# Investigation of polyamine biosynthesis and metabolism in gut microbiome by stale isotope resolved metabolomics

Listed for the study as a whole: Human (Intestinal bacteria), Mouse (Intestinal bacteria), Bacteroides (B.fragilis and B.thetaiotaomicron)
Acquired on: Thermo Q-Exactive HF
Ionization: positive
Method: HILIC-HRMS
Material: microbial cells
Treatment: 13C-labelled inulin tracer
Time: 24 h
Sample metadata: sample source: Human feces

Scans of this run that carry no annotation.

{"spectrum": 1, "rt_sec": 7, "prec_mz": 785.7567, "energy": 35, "peaks": {"83.4389": 906, "97.6098": 854, "119.6651": 810, "120.0939": 859, "141.3692": 764, "210.4029": 901, "405.4858": 1000, "596.2502": 902}}

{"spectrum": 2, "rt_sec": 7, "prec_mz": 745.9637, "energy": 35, "peaks": {"80.2377": 893, "81.6767": 852, "98.8073": 1000, "127.7946": 914, "135.2300": 851, "601.8951": 961}}

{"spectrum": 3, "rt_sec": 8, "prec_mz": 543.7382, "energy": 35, "peaks": {"63.5837": 912, "199.9829": 1000, "258.2741": 976}}

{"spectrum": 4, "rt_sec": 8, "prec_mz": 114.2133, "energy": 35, "peaks": {"92.9238": 1000, "93.7964": 942}}

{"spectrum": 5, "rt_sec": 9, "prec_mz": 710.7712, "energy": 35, "peaks": {"74.0106": 771, "77.1110": 826, "136.9623": 881, "157.0627": 736, "189.1641": 929, "200.0354": 1000, "415.3882": 882, "454.4865": 936}}

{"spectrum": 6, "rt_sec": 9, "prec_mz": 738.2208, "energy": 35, "peaks": {"136.1050": 949, "147.9995": 885, "171.9515": 868, "394.7210": 959, "555.8241": 1000}}

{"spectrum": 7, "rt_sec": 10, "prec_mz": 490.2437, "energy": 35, "peaks": {"53.0517": 723, "115.1320": 883, "163.9377": 998, "443.0337": 892, "456.0619": 1000, "466.0205": 918}}

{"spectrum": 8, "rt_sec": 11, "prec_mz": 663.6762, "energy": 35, "peaks": {"111.9862": 851, "143.1187": 948, "166.9724": 982, "394.4381": 1000}}

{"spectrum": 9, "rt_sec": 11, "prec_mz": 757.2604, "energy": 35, "peaks": {"141.0128": 1000, "236.2736": 938, "329.8049": 917, "547.0972": 997}}

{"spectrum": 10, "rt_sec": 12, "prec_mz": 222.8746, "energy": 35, "peaks": {"53.8958": 857, "55.3163": 946, "142.6983": 974, "182.2284": 815, "184.0294": 1000}}

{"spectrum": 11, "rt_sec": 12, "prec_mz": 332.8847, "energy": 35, "peaks": {"53.5192": 710, "56.1245": 743, "63.1114": 778, "63.9828": 699, "69.0899": 780, "70.6593": 731, "71.5591": 718, "84.0263": 825, "97.6189": 875, "111.7997": 803, "118.5915": 1000}}

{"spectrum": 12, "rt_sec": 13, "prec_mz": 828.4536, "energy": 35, "peaks": {"87.7641": 867, "89.6809": 930, "108.1127": 888, "123.3004": 853, "195.4657": 999, "301.2223": 921, "471.4339": 1000}}

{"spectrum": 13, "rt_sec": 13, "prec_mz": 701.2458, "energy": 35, "peaks": {"51.2709": 778, "53.8447": 631, "55.3463": 905, "58.5001": 713, "60.9893": 661, "88.0394": 769, "93.3841": 772, "104.2682": 802, "150.5082": 945, "174.5065": 1000}}

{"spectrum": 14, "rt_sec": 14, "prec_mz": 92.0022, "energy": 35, "peaks": {"53.7243": 838, "55.5857": 932, "59.8722": 765, "60.3933": 963, "76.5946": 1000}}

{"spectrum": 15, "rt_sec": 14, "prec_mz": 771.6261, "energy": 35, "peaks": {"55.1118": 653, "55.4709": 610, "56.8482": 590, "58.6075": 612, "64.6423": 622, "68.6453": 570, "70.5929": 612, "72.6647": 750, "76.8177": 620, "110.8384": 640, "121.5858": 697, "126.6883": 835, "678.1697": 1000}}

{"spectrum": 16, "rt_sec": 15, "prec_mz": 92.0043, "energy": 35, "peaks": {"53.9023": 842, "57.9408": 935, "62.6999": 785, "66.3888": 1000}}

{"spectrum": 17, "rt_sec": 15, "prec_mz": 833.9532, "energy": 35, "peaks": {"81.5402": 799, "83.1684": 837, "173.6756": 870, "230.3807": 1000, "232.7682": 909, "287.0199": 899, "292.0885": 901}}

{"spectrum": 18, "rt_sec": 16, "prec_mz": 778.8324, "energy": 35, "peaks": {"138.9034": 651, "165.1334": 689, "367.9207": 1000, "752.6778": 934}}

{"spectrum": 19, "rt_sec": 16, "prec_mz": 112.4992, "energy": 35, "peaks": {"50.3126": 958, "63.5102": 1000}}

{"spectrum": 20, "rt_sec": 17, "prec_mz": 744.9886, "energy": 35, "peaks": {"106.0432": 977, "109.9284": 1000, "155.9580": 981, "389.4117": 955, "399.1331": 994}}

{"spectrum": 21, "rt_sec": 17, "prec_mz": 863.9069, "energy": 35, "peaks": {"314.8239": 979, "412.6943": 1000, "581.4781": 917, "600.1199": 907, "666.4221": 998}}

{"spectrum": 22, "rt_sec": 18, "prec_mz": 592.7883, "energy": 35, "peaks": {"51.9388": 715, "57.9711": 816, "72.0970": 1000, "157.0940": 936}}

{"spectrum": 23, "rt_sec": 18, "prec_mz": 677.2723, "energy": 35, "peaks": {"96.8864": 1000, "179.9417": 945, "361.1061": 921, "410.4473": 995, "578.0335": 997}}

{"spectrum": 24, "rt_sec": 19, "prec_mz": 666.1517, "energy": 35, "peaks": {"55.0771": 616, "58.9262": 669, "71.8847": 781, "138.8278": 872, "198.9652": 988, "199.1318": 1000, "357.7919": 849, "459.7493": 834, "460.5268": 899}}

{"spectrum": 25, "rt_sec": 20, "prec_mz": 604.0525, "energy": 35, "peaks": {"108.1286": 754, "142.1603": 798, "457.4380": 849, "533.0049": 1000}}

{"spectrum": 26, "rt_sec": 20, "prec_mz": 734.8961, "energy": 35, "peaks": {"69.9226": 603, "143.8258": 691, "238.1282": 718, "274.1169": 713, "407.9565": 797, "568.6654": 957, "640.8336": 1000}}

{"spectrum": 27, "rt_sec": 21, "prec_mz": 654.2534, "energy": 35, "peaks": {"68.0879": 817, "136.8627": 784, "247.2129": 1000, "343.1416": 918, "385.4626": 799, "416.0058": 965}}

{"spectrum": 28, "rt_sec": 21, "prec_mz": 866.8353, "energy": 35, "peaks": {"61.0617": 761, "109.0701": 698, "127.1668": 717, "203.7880": 975, "292.2780": 816, "339.8228": 837, "349.8182": 832, "780.9794": 1000}}

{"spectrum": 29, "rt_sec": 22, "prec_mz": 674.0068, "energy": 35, "peaks": {"82.8756": 777, "92.0430": 812, "105.1340": 847, "185.1293": 1000, "223.8254": 827, "353.7425": 911, "638.5264": 949}}

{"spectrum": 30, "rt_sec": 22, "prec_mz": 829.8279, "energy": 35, "peaks": {"62.4209": 950, "63.6762": 831, "125.6918": 839, "153.6373": 868, "167.2489": 900, "172.4295": 911, "301.8788": 1000}}

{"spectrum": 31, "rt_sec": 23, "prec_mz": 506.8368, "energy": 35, "peaks": {"59.0521": 614, "66.0477": 680, "96.9297": 665, "117.1308": 682, "204.8373": 758, "278.8625": 746, "401.9261": 1000, "481.4326": 750}}

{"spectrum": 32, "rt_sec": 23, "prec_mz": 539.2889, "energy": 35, "peaks": {"51.4697": 659, "52.0938": 699, "53.0378": 661, "53.8335": 685, "55.2376": 643, "57.6734": 630, "77.3479": 694, "106.5834": 795, "122.6481": 1000, "127.8183": 680}}

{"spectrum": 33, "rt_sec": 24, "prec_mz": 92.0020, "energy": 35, "peaks": {"50.1623": 990, "51.8194": 774, "52.7021": 816, "53.6369": 827, "57.3889": 1000, "61.4850": 919, "63.8519": 779, "83.8142": 942, "85.6161": 843, "88.0980": 908}}

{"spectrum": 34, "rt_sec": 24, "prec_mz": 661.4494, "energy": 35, "peaks": {"54.9332": 708, "88.1233": 747, "152.0144": 892, "622.3085": 1000}}

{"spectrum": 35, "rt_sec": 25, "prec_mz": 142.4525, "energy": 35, "peaks": {"54.5714": 850, "66.2328": 735, "114.7753": 792, "128.5288": 1000}}

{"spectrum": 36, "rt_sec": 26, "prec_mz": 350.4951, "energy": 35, "peaks": {"56.6848": 761, "59.4210": 799, "61.5555": 784, "66.3679": 905, "79.7747": 817, "126.9179": 1000, "164.6808": 883, "199.3304": 928, "288.1420": 911}}

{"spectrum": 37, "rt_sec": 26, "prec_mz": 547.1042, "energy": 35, "peaks": {"55.0771": 725, "114.0546": 812, "136.9983": 766, "312.7321": 1000, "378.8725": 913, "438.0910": 892, "462.3318": 845}}

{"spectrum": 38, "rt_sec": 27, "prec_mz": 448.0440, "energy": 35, "peaks": {"63.0509": 869, "114.1527": 1000, "222.8556": 912, "302.7261": 985}}

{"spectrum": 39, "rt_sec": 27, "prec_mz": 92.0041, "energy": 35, "peaks": {"55.2874": 952, "56.3362": 843, "58.9138": 979, "61.7986": 835, "87.5444": 1000}}

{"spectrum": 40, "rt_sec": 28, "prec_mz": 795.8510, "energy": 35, "peaks": {"141.9816": 741, "200.0556": 733, "277.9919": 1000, "494.5791": 910, "553.4527": 986}}

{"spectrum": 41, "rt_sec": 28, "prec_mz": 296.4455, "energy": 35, "peaks": {"50.0767": 772, "93.4656": 1000}}

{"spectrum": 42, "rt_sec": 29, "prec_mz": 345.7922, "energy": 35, "peaks": {"50.9557": 772, "56.0593": 716, "70.9481": 924, "100.1002": 883, "137.1536": 933, "205.1562": 970, "274.7868": 1000}}

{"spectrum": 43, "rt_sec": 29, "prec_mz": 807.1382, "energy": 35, "peaks": {"70.0280": 697, "262.7675": 1000, "436.0711": 888, "500.5702": 959}}

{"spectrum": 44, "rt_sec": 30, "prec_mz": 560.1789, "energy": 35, "peaks": {"59.0244": 697, "82.4189": 1000, "99.7599": 963, "209.1353": 927}}

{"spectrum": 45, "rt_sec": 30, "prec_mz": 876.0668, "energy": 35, "peaks": {"93.9542": 902, "104.1158": 923, "195.2510": 1000, "218.8807": 962, "266.2436": 987}}

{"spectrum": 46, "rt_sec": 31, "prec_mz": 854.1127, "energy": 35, "peaks": {"67.6314": 736, "75.5625": 749, "94.5164": 818, "109.8546": 732, "136.2782": 821, "269.5105": 855, "756.9699": 1000}}

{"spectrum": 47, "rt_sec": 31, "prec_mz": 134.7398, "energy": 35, "peaks": {"67.4629": 776, "80.5048": 776, "89.4703": 1000}}

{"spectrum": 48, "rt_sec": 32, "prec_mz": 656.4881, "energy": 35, "peaks": {"97.0992": 784, "205.0123": 778, "310.9272": 705, "362.1090": 1000, "443.9846": 801, "582.1425": 753}}

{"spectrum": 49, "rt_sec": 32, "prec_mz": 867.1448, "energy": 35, "peaks": {"73.6610": 772, "75.3307": 793, "707.4362": 1000}}

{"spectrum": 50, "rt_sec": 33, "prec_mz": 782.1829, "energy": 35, "peaks": {"72.9513": 628, "125.0241": 834, "180.1808": 667, "232.7778": 696, "356.8653": 796, "379.0833": 710, "499.0345": 944, "731.4608": 1000}}

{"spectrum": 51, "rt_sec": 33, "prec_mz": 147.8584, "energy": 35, "peaks": {"50.2027": 724, "59.8196": 713, "71.3450": 1000, "73.2344": 820, "83.3128": 849, "84.3955": 881, "89.5358": 888, "107.4062": 917}}

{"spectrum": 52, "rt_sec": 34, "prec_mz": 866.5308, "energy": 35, "peaks": {"67.0292": 724, "144.1239": 757, "157.0982": 858, "162.0828": 861, "218.9866": 984, "602.9217": 1000, "673.3110": 938}}

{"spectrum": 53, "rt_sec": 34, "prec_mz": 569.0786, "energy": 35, "peaks": {"56.1455": 841, "61.0073": 777, "61.0248": 816, "76.1323": 1000, "98.7525": 921, "150.7691": 970, "286.6590": 908, "562.1682": 977}}

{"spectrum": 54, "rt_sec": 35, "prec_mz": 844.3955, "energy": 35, "peaks": {"73.3588": 711, "74.2460": 641, "89.1747": 763, "97.3579": 808, "128.7995": 751, "156.6284": 957, "163.3515": 842, "165.4107": 798, "275.4233": 827, "579.8331": 1000, "792.3678": 909}}

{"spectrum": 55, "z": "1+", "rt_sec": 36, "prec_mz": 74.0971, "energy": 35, "peaks": {"73.0656": 22, "74.0608": 777, "74.0971": 1000}}

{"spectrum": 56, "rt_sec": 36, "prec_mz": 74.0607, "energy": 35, "peaks": {"56.0504": 13, "74.0608": 1000}}

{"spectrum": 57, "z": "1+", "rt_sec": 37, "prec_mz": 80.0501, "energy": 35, "peaks": {"53.0395": 17, "63.9986": 15, "80.0501": 1000}}

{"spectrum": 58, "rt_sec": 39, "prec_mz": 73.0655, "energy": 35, "peaks": {"53.0032": 49, "54.1356": 34, "54.1736": 38, "73.0655": 1000}}

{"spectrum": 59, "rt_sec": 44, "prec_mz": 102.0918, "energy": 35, "peaks": {"58.0660": 334, "72.0815": 175, "74.0971": 1000}}

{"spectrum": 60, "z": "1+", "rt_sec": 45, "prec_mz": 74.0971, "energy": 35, "peaks": {"56.0505": 7, "60.0673": 6, "74.0971": 1000}}

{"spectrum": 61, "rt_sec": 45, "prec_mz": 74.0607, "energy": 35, "peaks": {"56.0504": 11, "74.0608": 1000}}

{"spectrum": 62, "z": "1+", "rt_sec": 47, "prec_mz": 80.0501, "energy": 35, "peaks": {"53.0395": 16, "63.9986": 14, "80.0501": 1000}}

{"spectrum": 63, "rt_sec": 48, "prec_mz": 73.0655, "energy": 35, "peaks": {"55.0188": 70, "55.0550": 70, "64.4219": 72, "73.0655": 1000}}

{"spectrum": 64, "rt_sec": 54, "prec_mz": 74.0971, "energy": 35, "peaks": {"56.0504": 8, "74.0972": 1000}}

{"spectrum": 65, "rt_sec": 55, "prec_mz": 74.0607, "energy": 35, "peaks": {"56.0504": 13, "74.0608": 1000}}

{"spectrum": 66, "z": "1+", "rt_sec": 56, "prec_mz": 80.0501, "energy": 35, "peaks": {"53.0395": 16, "61.0114": 5, "63.9985": 15, "80.0501": 1000}}

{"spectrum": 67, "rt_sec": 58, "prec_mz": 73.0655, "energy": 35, "peaks": {"53.0030": 58, "53.9595": 37, "55.0551": 47, "56.0504": 50, "58.5227": 37, "73.0655": 1000}}

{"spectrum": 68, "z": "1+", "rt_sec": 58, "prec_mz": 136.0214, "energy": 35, "peaks": {"59.0500": 22, "81.0704": 11, "93.0704": 18, "136.0215": 1000}}

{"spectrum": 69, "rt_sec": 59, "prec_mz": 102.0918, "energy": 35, "peaks": {"58.0659": 338, "72.0816": 122, "74.0971": 1000}}

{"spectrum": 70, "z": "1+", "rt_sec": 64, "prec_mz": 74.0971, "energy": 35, "peaks": {"56.0504": 17, "74.0971": 1000}}

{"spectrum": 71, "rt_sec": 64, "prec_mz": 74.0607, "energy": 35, "peaks": {"56.0503": 13, "74.0608": 1000}}

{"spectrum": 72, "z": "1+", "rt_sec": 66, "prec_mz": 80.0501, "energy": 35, "peaks": {"53.0395": 14, "63.9985": 17, "80.0501": 1000}}

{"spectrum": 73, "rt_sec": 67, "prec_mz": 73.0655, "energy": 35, "peaks": {"53.0030": 71, "55.0188": 48, "55.0551": 67, "56.6148": 31, "63.9371": 29, "65.0907": 29, "68.7974": 35, "69.8390": 35, "73.0654": 1000}}

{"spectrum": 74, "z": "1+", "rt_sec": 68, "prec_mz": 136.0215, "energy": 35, "peaks": {"59.0500": 29, "81.0706": 16, "93.0705": 22, "109.0110": 5, "136.0215": 1000}}
